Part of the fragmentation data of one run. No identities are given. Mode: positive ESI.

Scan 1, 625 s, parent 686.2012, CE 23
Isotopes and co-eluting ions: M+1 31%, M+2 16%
221.0850	12
355.0699	29
356.0703	13
357.0681	34
359.0286	20
361.0268	20
429.0882	30
430.0896	30
431.0868	100
686.2019	14

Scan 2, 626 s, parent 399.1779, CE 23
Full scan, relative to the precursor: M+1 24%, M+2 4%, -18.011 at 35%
116.1069	1
134.1174	2
381.3544	1
399.1776	100

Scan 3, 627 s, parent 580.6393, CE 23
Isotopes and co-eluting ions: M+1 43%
101.0056	53
173.0268	49
177.2230	45
202.0887	100

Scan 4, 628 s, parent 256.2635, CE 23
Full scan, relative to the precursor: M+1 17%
256.2632	100

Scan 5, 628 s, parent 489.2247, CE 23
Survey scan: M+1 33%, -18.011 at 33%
110.1322	1
242.0271	1
242.8971	1
377.1883	3
400.9845	2
418.9951	2
433.2508	2
459.9477	1
489.2250	100

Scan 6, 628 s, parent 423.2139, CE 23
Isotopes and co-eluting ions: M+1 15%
58.0496	2
62.9204	2
89.0597	3
133.0859	3
287.1313	2
316.0876	2
344.2171	2
418.9565	2
423.2140	100

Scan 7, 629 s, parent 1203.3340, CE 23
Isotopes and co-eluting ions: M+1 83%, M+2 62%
221.0846	43
225.0434	27
239.0950	42
299.0613	57
355.0693	100
356.0709	42
357.0681	31
359.0284	38
429.0883	69
430.0888	28

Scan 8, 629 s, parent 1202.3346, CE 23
221.0844	34
225.0434	23
239.0947	38
281.0514	26
299.0612	55
355.0703	100
359.0289	30
415.0365	30
429.0879	78
503.1086	28

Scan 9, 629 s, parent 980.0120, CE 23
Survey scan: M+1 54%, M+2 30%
184.0733	100
216.7663	7
250.0128	7
313.7471	6
501.5004	43
590.9089	8
867.5167	6
892.3527	6

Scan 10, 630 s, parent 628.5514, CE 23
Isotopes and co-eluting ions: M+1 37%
67.7545	96
70.9455	88
74.7505	100
89.5645	88
89.7363	92
97.6003	88
117.5028	93
528.2215	97

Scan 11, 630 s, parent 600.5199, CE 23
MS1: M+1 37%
101.9635	73
102.9260	77
171.1029	90
234.0217	100
255.0804	93
317.6578	92
478.9392	89
525.0823	85

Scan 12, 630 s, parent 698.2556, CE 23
102.1276	100
204.1465	21
221.0846	52
239.0954	51
295.1037	55
369.1232	54
397.3327	32
481.4261	33
509.4564	84
537.4902	47

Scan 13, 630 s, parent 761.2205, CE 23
184.0733	100
185.0773	4
299.0624	4
300.0630	3
301.0594	3
432.0883	2
506.1037	2

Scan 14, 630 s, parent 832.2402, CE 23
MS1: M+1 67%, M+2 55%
184.0734	20
221.0846	11
239.0954	17
281.0510	13
299.0620	28
355.0700	100
359.0288	9
415.0371	17
429.0892	12
745.4783	11

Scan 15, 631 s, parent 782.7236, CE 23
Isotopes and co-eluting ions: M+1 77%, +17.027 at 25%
102.1276	100
182.1282	11
184.0738	38
537.0417	14
599.5063	14
723.4943	31

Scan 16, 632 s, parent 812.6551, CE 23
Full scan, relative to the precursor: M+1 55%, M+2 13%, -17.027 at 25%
102.1279	9
120.9661	6
184.0733	25
207.9982	100
326.1023	4
428.7993	5
501.5309	4
605.5510	19
627.5336	17
725.5085	10

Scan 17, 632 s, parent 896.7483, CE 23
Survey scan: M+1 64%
99.9425	4
102.1277	100
184.0735	9
207.9982	8
599.5027	12
865.0895	4

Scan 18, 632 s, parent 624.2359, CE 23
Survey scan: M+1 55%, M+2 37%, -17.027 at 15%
95.0859	66
160.8378	63
202.0658	100
221.0848	76
239.0955	86
257.1319	61
470.9606	60
524.8288	56

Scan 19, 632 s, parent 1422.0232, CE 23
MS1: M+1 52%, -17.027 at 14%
356.0159	32
483.4330	28
553.1159	31
575.5037	85
576.5059	54
577.5178	100
578.5223	61
1184.9523	36

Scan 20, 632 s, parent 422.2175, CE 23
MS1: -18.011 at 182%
78.0496	83
192.1012	82
250.2730	88
309.1564	100

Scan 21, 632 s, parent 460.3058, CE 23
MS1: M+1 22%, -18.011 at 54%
64.0169	92
86.8804	100
97.9462	79
222.2294	83
316.0252	84
332.8039	83

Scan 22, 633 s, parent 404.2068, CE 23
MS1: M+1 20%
59.1010	79
75.1487	74
77.4327	81
83.8510	94
103.2784	91
122.7986	86
124.7344	74
185.9470	80
334.4503	100
381.8858	86

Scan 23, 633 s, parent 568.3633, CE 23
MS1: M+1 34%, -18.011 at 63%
86.0203	85
143.8935	99
213.0333	90
254.8551	100
515.8151	89

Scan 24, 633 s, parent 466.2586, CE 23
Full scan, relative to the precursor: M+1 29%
68.9476	83
68.9724	83
101.0201	87
143.8896	85
151.0739	77
211.9209	100
254.8233	84
316.8171	94
322.8527	85
353.7834	82

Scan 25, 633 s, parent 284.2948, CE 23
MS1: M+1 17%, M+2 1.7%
284.2946	100

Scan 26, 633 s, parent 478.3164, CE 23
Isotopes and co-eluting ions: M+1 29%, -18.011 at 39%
54.0095	84
76.2851	90
90.8695	86
94.3301	90
104.7361	86
106.8039	100
112.6321	94
115.8673	78
117.2952	85
122.4307	85

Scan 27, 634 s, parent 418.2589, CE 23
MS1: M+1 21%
60.9611	100
350.8525	92
362.6595	89
418.2625	94

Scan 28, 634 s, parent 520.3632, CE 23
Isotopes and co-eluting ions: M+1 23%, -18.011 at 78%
67.3619	98
96.8240	96
265.7672	87
471.6606	100

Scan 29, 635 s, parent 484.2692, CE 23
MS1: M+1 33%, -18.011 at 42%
58.9313	8
89.0597	11
103.9432	8
133.0859	11
239.9068	7
287.7230	10
327.2033	10
399.1768	16
467.3580	19
484.2746	100

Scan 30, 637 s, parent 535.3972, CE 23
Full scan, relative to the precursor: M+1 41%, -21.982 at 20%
89.0023	1
100.0822	2
170.0817	2
281.0510	2
299.0615	3
323.1071	2
369.2996	2
415.0355	2
480.8911	2
535.3965	100

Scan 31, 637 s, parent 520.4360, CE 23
150.0148	45
176.9357	46
189.2288	51
264.2689	100
330.7398	50
510.7685	48

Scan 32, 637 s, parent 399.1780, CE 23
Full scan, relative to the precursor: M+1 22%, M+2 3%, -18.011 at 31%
116.1069	1
134.1176	2
380.3525	1
381.3567	1
399.1778	100

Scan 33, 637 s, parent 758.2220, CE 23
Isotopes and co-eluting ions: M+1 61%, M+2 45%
184.0733	53
221.0846	15
239.0947	22
281.0507	38
299.0616	100
355.0695	40
359.0287	33
415.0361	43
429.0885	68
503.1075	58

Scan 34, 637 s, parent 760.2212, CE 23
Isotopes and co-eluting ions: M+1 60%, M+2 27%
184.0733	100
299.0612	15
301.0585	9
355.0703	6
357.0685	5
415.0374	5
417.0353	5
431.0856	9
503.1088	5
505.1059	9

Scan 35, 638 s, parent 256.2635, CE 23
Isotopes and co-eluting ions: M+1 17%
256.1861	1
256.2632	100

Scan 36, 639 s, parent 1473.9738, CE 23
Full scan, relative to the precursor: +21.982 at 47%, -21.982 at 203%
278.9407	6
296.9507	3
575.5040	6
603.5323	6
853.4370	10
871.4459	27
881.4658	9
897.4569	5
899.4780	31
1473.9724	100

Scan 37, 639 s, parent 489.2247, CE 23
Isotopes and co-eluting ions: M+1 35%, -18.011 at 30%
56.8990	2
80.0506	2
199.1044	1
377.1870	3
402.9996	1
418.9951	3
433.2514	3
489.2250	100

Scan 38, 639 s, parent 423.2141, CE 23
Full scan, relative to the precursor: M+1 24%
89.0597	3
103.1349	2
108.0527	2
160.1028	2
423.2139	100

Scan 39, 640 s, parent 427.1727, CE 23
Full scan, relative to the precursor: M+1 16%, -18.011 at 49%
72.0499	3
298.8459	3
318.0994	3
329.2398	3
418.2760	3
427.1723	100

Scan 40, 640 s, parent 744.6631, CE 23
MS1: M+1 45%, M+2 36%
118.1163	20
134.0484	21
184.0734	100
198.1449	22
371.1723	22
423.8924	20
426.0522	23
533.9686	18
603.5364	21
685.6722	22

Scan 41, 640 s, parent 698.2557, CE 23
102.1276	100
221.0845	34
239.0957	22
295.1029	48
369.1220	42
453.3939	23
461.3301	21
481.4227	27
509.4562	75
537.4887	61

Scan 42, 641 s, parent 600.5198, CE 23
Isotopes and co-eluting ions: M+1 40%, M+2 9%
102.0629	100
142.0628	90
145.8419	97
193.7742	87
222.2473	79
280.9868	91
380.1568	88
488.2992	86
531.1318	100
566.2155	94

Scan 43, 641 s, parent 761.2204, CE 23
184.0733	100
185.0772	5
299.0630	4
301.0598	5
361.0272	2
417.0363	2
418.0336	2
430.0895	2
431.0860	2
505.1065	2

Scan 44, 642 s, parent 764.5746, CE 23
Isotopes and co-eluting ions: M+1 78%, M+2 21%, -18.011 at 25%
102.1276	100
156.1061	5
224.9141	5
246.9817	5
294.8254	6
493.4237	7
607.3896	19
660.0594	5
663.4521	29
736.2216	6

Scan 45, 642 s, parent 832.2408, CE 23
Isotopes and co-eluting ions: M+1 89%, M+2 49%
184.0733	14
221.0851	21
239.0954	14
281.0519	14
299.0618	27
355.0699	100
359.0292	14
415.0361	11
429.0891	20
745.4769	9

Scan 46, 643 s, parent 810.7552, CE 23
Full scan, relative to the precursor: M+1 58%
102.1276	100
110.0794	14
141.0227	16
153.9398	16
184.0733	31
207.9985	47
525.5373	15
625.5188	14
797.0145	15
802.3751	15

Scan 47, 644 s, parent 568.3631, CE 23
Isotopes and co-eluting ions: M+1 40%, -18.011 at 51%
67.0883	78
82.9535	83
132.1411	84
141.0156	91
158.0844	87
233.2474	80
303.1228	89
483.2734	100
565.2433	87

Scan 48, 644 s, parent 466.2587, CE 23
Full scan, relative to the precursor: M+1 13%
143.1535	99
372.9317	99
396.9954	100

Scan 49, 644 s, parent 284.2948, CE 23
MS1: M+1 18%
284.2947	100

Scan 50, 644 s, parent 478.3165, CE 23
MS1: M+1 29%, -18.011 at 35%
55.7638	84
60.5304	94
68.3010	80
84.4112	81
88.0958	95
119.4761	92
137.3885	92
141.4610	88
185.5099	100
294.3242	79

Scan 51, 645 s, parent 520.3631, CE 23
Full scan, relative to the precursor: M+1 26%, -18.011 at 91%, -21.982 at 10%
70.9375	91
140.0690	100
191.9737	93
208.7854	100
313.0024	96
382.7412	93
438.2105	100

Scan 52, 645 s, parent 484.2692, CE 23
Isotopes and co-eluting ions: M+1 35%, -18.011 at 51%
89.0597	13
107.9670	10
123.0275	7
133.0860	8
276.2667	8
327.2012	7
356.3007	8
399.1757	10
467.3564	17
484.2747	100

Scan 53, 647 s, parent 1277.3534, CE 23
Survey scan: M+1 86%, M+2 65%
221.0846	52
239.0956	35
281.0514	25
299.0619	60
355.0700	100
356.0709	35
357.0682	33
415.0369	22
429.0896	55
430.0885	32

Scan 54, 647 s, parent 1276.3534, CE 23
221.0845	26
225.0429	25
239.0944	41
281.0513	24
295.1034	19
299.0612	44
355.0697	100
359.0302	26
415.0372	23
429.0893	42

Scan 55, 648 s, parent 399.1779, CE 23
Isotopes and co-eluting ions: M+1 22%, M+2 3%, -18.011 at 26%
116.1067	2
134.1175	2
380.3512	1
381.3548	1
399.1775	100

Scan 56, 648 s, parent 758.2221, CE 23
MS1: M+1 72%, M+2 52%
184.0730	42
239.0950	18
281.0511	38
299.0614	93
355.0697	43
359.0276	29
415.0368	28
429.0886	70
503.1068	100
758.2219	31

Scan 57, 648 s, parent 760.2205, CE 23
184.0732	100
281.0511	8
299.0618	22
300.0616	8
301.0593	9
359.0284	7
417.0334	6
429.0880	8
431.0865	8
505.1050	12

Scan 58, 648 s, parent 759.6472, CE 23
184.0733	15
281.0512	6
299.0617	18
300.0624	8
355.0694	8
356.0689	6
429.0884	6
430.0894	8
504.1070	7
759.6470	100

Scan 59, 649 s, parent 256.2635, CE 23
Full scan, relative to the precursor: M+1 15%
256.2633	100

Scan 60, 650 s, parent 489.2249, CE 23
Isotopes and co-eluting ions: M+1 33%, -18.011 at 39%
85.9849	1
201.0701	2
377.1880	3
400.9864	1
405.7229	1
433.2520	4
489.2256	100

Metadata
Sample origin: Homo sapiens
MS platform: Thermo Orbitrap Exploris 240
Time: 72 hours post infection
Treatment: HCMV infection (TB40/E-GFP)
Strain: HFF-hTERT fibroblasts
Material: cultured fibroblast cells
Run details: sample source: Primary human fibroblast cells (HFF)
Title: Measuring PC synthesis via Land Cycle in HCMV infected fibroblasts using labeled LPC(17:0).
